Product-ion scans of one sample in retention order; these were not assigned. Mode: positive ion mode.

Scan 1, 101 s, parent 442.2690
strong (>30%): 230.1144 244.1266
medium (5-30%): 70.0677 116.0734 133.0585 173.1225 183.1431 184.1105 185.0977 185.1584 195.1069 197.1242 213.0890 214.0933 215.0977 234.1368 241.0535 245.1381 279.0927 293.1185
weak (<5%): 140.0671 168.1519 182.0664 217.0882 231.1189 233.0708 316.1566 347.1876 384.2072 406.8585

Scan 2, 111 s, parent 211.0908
strong (>30%): 168.0692 169.0717 183.0912 196.0637 211.0868
medium (5-30%): 119.0591 130.0686 179.0518 182.0806 184.0909 192.0652 197.0677
weak (<5%): 84.9637 138.1331 142.0431 144.0667 154.0778 155.0842 166.0675 181.0789

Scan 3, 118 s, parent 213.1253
strong (>30%): 168.0656 211.0882
medium (5-30%): 72.0696 84.9578 98.0299 121.9979 129.0455 132.0386 154.0776 169.0692 177.0613 182.0857 183.0894 184.0846 196.0657 197.0650 199.0351 200.0525

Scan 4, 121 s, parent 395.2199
strong (>30%): 155.0896 249.0996 266.1236
medium (5-30%): 70.0711 110.0714 120.0821 126.0584 135.0589 137.0664 145.0445 165.0999 167.0796 178.1354 180.1308 208.1114 209.0873 210.0746 211.1384 212.1492 217.1188 231.1528 236.1293 245.1089 250.1038 256.1172 280.0954 285.0564 286.0905 314.1725 329.1377 335.9154 345.1680 346.1527 363.1737 364.1858 365.1230

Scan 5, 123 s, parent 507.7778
strong (>30%): 217.1188 314.1738 346.1580
medium (5-30%): 110.0729 155.0916 173.0896 180.1114 181.0978 191.0827 199.1076 208.1070 209.0999 218.1199 226.1151 235.1184 237.1120 249.0974 266.1256 267.1296 300.1428 315.1764 327.1505 328.1561 337.6937 345.1644 347.1540 363.1758 364.1915 446.2146 473.2237 474.2080 476.2610 491.2374
weak (<5%): 70.0657 101.0737 246.1199

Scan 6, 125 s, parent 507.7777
strong (>30%): 110.0711 217.1191 266.1247 314.1706 363.1773
medium (5-30%): 84.0790 116.0714 155.0923 159.0881 181.0953 191.0815 195.1132 208.1103 209.0903 218.1164 223.1257 235.1161 237.1178 246.1248 249.0992 263.1342 272.1483 296.1559 315.1713 318.1550 328.1805 328.6890 342.6886 345.1687 346.1508 446.2063 448.2629 473.2216 474.2094 476.2376 491.2381

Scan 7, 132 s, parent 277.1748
strong (>30%): 70.0657 130.0531 169.1346 183.1477 211.1462 244.1247
medium (5-30%): 72.0806 84.0460 86.0993 98.0607 100.0757 115.0868 116.0667 120.0837 137.0736 138.0715 140.9665 147.0740 151.1234 165.0178 165.1286 166.1212 167.0780 168.1522 170.1364 179.1116 180.1249 197.1186 227.1051 228.1580 241.1727 245.1374 250.1639 264.2045 265.2104 274.1846

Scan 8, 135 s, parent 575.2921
strong (>30%): 217.1335 245.1290 331.1631 428.2132
medium (5-30%): 70.0676 86.1132 106.0474 120.0803 121.0845 126.0511 198.1235 212.1302 213.1282 218.1260 223.1598 226.1152 229.1507 234.1044 240.1442 244.1277 311.0758 316.1668 323.1687 342.1864 350.6887 356.1530 375.1833 429.2152 430.2363 442.2498 443.2528 447.2533 453.2120 465.1495 470.2397 575.2997

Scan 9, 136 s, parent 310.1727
strong (>30%): 70.0665 147.1124 217.1301 244.1654
medium (5-30%): 84.0810 104.0550 115.0799 120.0797 125.0654 129.1047 130.0874 158.0751 169.1288 181.0952 199.1342 201.1304 209.1291 211.0435 218.1364 226.1571 227.1339 245.1588 250.1032 265.1306 300.1711
weak (<5%): 152.0746 172.0342 178.0977 184.0847 188.0795 210.1282 222.0470 246.1273 255.1383 264.0730 301.1481

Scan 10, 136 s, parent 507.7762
strong (>30%): 155.0938 217.1204 237.1138 244.1615 314.1740
medium (5-30%): 110.0776 139.1184 176.0773 181.0877 195.1101 198.1242 209.0960 216.0941 226.1212 232.1224 235.1188 238.1038 239.1243 247.1252 266.1324 296.1559 300.1521 312.2009 317.1648 328.1911 339.1970 345.1874 346.1605 363.1749 376.1664 446.2233 448.3938 473.2307 474.2024 475.2074 491.2289

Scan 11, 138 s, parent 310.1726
strong (>30%): 70.0672 120.0823 147.1136 217.1329 244.1647
medium (5-30%): 84.0819 104.0506 115.0867 121.0816 130.0877 153.1011 158.0190 181.0944 182.1096 209.1203 218.1380 226.1515 245.1342 254.1313 262.1081 300.1734
weak (<5%): 105.0520 116.0729 129.1030 131.0882 157.1069 187.0804 215.1207 230.1068 240.0650 246.1573 265.1617 282.1789 294.2002 295.8424 296.0727

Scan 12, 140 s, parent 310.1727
strong (>30%): 70.0670 120.0801 147.1121 217.1366 244.1657
medium (5-30%): 84.0818 85.0871 101.1048 103.0572 104.0533 106.0474 109.0749 112.0775 129.0980 130.0906 153.0982 154.1094 166.0592 181.0980 184.0847 199.1227 203.1177 204.0757 209.1237 211.1288 212.1116 218.1347 226.1483 227.1359 245.1649 253.0656 255.1078 260.0797 262.1068 298.1273 300.1621

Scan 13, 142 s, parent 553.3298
strong (>30%): 212.1022 229.1556 230.1143 244.1294
medium (5-30%): 70.0657 86.0956 183.1513 184.1079 185.0895 211.1449 213.1064 231.1159 245.1278 267.1351 297.1852 309.1538 325.1878 326.2128 343.1866 440.2473 441.2539
weak (<5%): 96.0740 125.0727 126.0655 160.0529 169.1373 222.1138 236.1398 239.1341 304.1005 308.1600 324.0588 327.2031 335.1563 376.1299 494.2973

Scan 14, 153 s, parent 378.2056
strong (>30%): 70.0665 157.0574 167.0815 195.0748 212.1022 229.1546
medium (5-30%): 83.0593 86.0979 87.0548 115.0646 116.0736 122.0607 125.0798 140.1202 151.0993 155.9746 169.1372 175.0704 178.0639 184.1100 203.0689 210.0559 230.1605 236.1311 239.1310 254.1336 263.1243 264.1355 267.1310 281.2163 298.1446 300.1119 308.1599 309.1424 316.1556 376.0184

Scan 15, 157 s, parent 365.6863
strong (>30%): 167.0801 217.1425 244.1644
medium (5-30%): 70.0656 122.0543 131.9800 139.0808 147.1146 159.1106 166.1084 168.0888 194.1289 197.0707 198.0293 209.1045 215.0832 217.0508 226.1499 232.0974 242.0840 243.0768 245.1615 249.0760 253.0756 263.1105 265.1928 266.0551 270.0939 274.0999 275.0610 293.1297 303.1337 339.1585 357.2000
weak (<5%): 130.0941

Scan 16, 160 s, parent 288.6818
strong (>30%): 110.0711 223.1536
medium (5-30%): 70.0657 83.0536 95.0584 108.0589 111.0544 116.0943 117.0715 139.0810 148.0460 159.0626 178.1297 179.1330 183.1522 206.1325 207.0277 219.0655 234.1438 239.0789 242.0943 251.1421 252.1575

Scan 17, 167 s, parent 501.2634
strong (>30%): 136.0742 230.1169
medium (5-30%): 70.0645 120.0768 126.0584 127.0895 155.0824 183.1495 184.0781 204.1354 211.1501 213.0886 217.1351 229.1106 231.1205 233.1292 240.1750 245.1304 246.1352 252.1366 253.1370 261.1249 269.1652 273.1342 301.1935 302.1461 303.1787 329.1809 337.2248 338.2238 342.1810 365.2173 390.1847 399.1981 476.2701 486.5339

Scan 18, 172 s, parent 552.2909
strong (>30%): 211.1402 229.1550
medium (5-30%): 70.0657 112.0642 149.0715 164.1348 180.0941 183.1416 188.0672 195.0451 199.0895 212.1457 230.1536 239.1752 243.1368 252.1440 276.1515 287.1263 308.2048 318.9500 324.0703 324.2195 326.6688 338.1152 342.1591 344.1665 382.2117 383.2343 417.1452 427.2034 437.1283 439.1812 462.2265
weak (<5%): 224.1705 227.1099 228.0427

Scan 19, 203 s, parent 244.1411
strong (>30%): 158.0569 159.0683 162.0505 172.0775 183.0638
medium (5-30%): 120.0416 130.0684 135.0511 146.0618 154.0697 156.0779 174.0587 175.0615 176.0680 184.0759 185.0759 186.0652 187.0541 189.1084 195.0624 196.0697 197.0885 198.1009 199.0890 200.0706 208.0740 210.1017 212.1154 216.1126 234.1856 242.1571

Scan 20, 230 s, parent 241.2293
strong (>30%): 159.0670 172.0754 184.0766 185.0840
medium (5-30%): 160.0747 168.0732 173.0858 186.0842 187.0955
weak (<5%): 102.0426 120.0486 143.0780 144.0785 156.0858 157.0908 158.0670 162.0579 169.8589 170.0667 175.0653 183.9402 189.0383 189.9772 196.0786 198.0926 199.0690 223.0167

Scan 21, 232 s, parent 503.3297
strong (>30%): 244.1685 260.1640
medium (5-30%): 245.1707
weak (<5%): 92.0498 110.0689 150.1314 159.0724 241.2274 242.1594 243.1727 258.1559 261.1848 263.3068 286.9312 377.2671 410.1566 418.1863 463.1851

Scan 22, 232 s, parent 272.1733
strong (>30%): 159.0680 162.0605 175.0653 183.0654 270.1923
medium (5-30%): 105.0650 118.0664 155.0681 168.0858 172.0758 176.0703 184.0672 184.1537 185.0797 186.1004 187.0844 198.1020 200.0976 201.0816 214.0888 226.1306 229.1600 255.0770 263.1414

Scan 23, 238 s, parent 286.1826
strong (>30%): 184.0759 198.0903 286.1815
medium (5-30%): 100.0820 116.0461 120.0487 129.0674 147.0626 158.0575 159.0682 160.0737 162.0569 163.0585 170.0586 172.0791 174.0609 175.0634 176.0685 183.0653 185.0844 186.0599 188.0696 200.0930 212.1014 216.0981 226.1183 240.1369 256.1679
weak (<5%): 146.0644 158.9098 185.9837 187.0544 199.0953 236.9938 269.9162 284.1784

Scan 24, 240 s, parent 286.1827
strong (>30%): 184.0747 198.0892 286.1805
medium (5-30%): 132.0491 146.0594 158.0566 159.0673 160.0688 162.0536 172.0726 174.0581 175.0626 176.0682 183.0692 186.0550 188.0714 189.0734 196.0732 199.0960 200.0977 201.0727 202.1008 209.0960 212.1061 226.1183 243.0470 254.1572 284.1994
weak (<5%): 95.0482 120.0533 156.0381 171.0741 210.0834 227.1288 240.1378 270.1825

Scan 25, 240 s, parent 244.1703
strong (>30%): 244.1696
medium (5-30%): 159.0693 172.0726 175.0706 184.0760 186.0573 242.1411
weak (<5%): 118.0665 130.0685 133.0660 145.0596 146.0593 147.0702 148.9779 158.0599 160.0725 162.0588 173.0975 174.0465 185.0806 187.1327 188.0687 198.0921 201.0818 202.0863 231.0941

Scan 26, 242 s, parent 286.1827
strong (>30%): 184.0770 198.0903 286.1797
medium (5-30%): 158.0607 159.0658 160.0733 162.0530 163.0583 172.0749 175.0626 176.0704 183.0681 185.0826 186.0550 188.0704 199.0919 212.1073 240.1362
weak (<5%): 104.0548 131.0444 132.0808 155.0761 156.0814 167.0709 173.0723 189.0733 196.0747 200.0789 201.0762 206.0928 214.8869 225.1158 250.1737 254.1515 268.1610 270.1749

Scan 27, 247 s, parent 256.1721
strong (>30%): 146.0610 159.0663 175.0634 184.0755 185.0828 186.0559 188.0729
medium (5-30%): 104.0549 140.0446 145.0442 147.0656 158.0617 159.8028 159.9559 162.0588 172.0720 173.0836 174.0563 187.0717 189.0647 195.1160 198.0871 199.0982 200.0858 201.0748 201.2084 202.0940 215.0927 215.9817 230.1842 238.0054 240.1342 242.1535 256.1694

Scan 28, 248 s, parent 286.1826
strong (>30%): 159.0681 184.0738 198.0926 286.1812
medium (5-30%): 145.0519 158.0617 160.0753 162.0569 171.0674 172.0748 173.0790 174.0576 175.0619 183.0684 185.0804 186.0821 188.0707 196.0770 199.0941 200.0780 201.0788 212.1105 214.1220 226.1292 240.1387 284.2016
weak (<5%): 130.0612 144.0423 147.0624 155.0725 156.0821 176.0699 197.0744 202.0822 268.1699 270.1827

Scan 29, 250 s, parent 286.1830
strong (>30%): 159.0676 172.0751 184.0752 198.0918 286.1809
medium (5-30%): 130.0634 146.0570 158.0601 160.0730 162.0563 175.0629 176.0668 183.0677 185.0806 186.0833 188.0710 199.0975 200.0726 212.1092 226.1237 284.1996
weak (<5%): 120.0462 156.0799 157.9715 168.0808 170.0565 173.0806 174.0600 177.0363 197.0817 201.0781 202.0900 240.1379 244.1715 268.1673 270.1898

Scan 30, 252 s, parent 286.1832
strong (>30%): 159.0685 172.0759 184.0747 198.0917 286.1809
medium (5-30%): 130.0647 146.0605 158.0606 160.0718 162.0554 173.0849 174.0567 175.0640 176.0709 183.0687 185.0826 186.0826 188.0716 199.0962 212.1105 240.1425
weak (<5%): 132.0464 156.0788 170.0631 171.0663 180.0773 196.0773 200.1029 201.0777 202.0902 213.1125 226.1280 254.1526 268.1747 270.1898 284.1969

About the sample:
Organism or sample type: Pseudomonas aeruginosa
Acquired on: microTOF LC
Preparation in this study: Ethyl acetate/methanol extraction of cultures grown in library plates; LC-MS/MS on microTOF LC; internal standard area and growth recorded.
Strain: PA14
Extract: ethyl acetate/methanol
Genotype: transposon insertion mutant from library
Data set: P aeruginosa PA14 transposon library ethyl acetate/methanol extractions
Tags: proteomics
